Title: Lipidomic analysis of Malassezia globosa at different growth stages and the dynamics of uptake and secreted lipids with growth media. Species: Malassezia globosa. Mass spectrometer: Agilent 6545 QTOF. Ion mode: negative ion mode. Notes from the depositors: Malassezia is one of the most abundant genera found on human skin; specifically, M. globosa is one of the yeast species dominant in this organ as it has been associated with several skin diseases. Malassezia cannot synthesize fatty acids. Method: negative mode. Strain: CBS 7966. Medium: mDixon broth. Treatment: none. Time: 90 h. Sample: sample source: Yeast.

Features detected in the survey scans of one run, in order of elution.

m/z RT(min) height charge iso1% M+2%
415.322 13.98 9.0e2 - - -
339.328 13.99 9.2e2 - - -
176.005 13.99 9.0e2 - - -
109.041 14.00 1.1e3 - - -
128.002 14.01 1.1e3 - - -
145.049 14.02 9.5e2 - - -
129.001 14.03 1.0e3 - - -
160.008 14.03 1.0e3 - - -
533.460 14.04 9.3e2 - - -
233.030 14.05 8.8e2 - - -
955.971 14.05 1.8e3 1 29 -
234.026 14.05 1.4e3 - - -
220.028 14.05 1.2e3 - - -
246.066 14.05 1.0e3 - - -
206.014 14.07 1.2e3 - - -
217.034 14.08 9.9e2 - - -
509.459 14.08 9.4e2 - - -
148.008 14.09 1.0e3 - - -
974.257 14.09 8.7e2 1 64 -
182.989 14.09 1.9e3 - - -
125.899 14.09 1.5e3 - - -
192.015 14.10 1.0e3 - - -
462.311 14.10 9.5e2 - - -
201.056 14.13 9.0e2 - - -
116.025 14.15 1.0e3 - - -
231.012 14.15 9.0e2 - - -
560.479 14.15 1.9e3 - - -
608.464 14.16 1.5e3 - - -
189.022 14.16 8.9e2 - - -
233.029 14.17 9.3e2 - - -
429.284 14.19 1.0e3 - - -
146.012 14.20 1.7e3 - - -
163.004 14.20 1.2e3 - - -
246.027 14.20 1.4e3 - - -
134.894 14.20 9.5e2 - - -
265.148 14.20 8.7e2 - - -
247.061 14.21 1.3e3 - - -
472.315 14.21 8.9e2 - - -
705.559 14.21 8.9e2 - - -
192.015 14.21 8.7e2 - - -
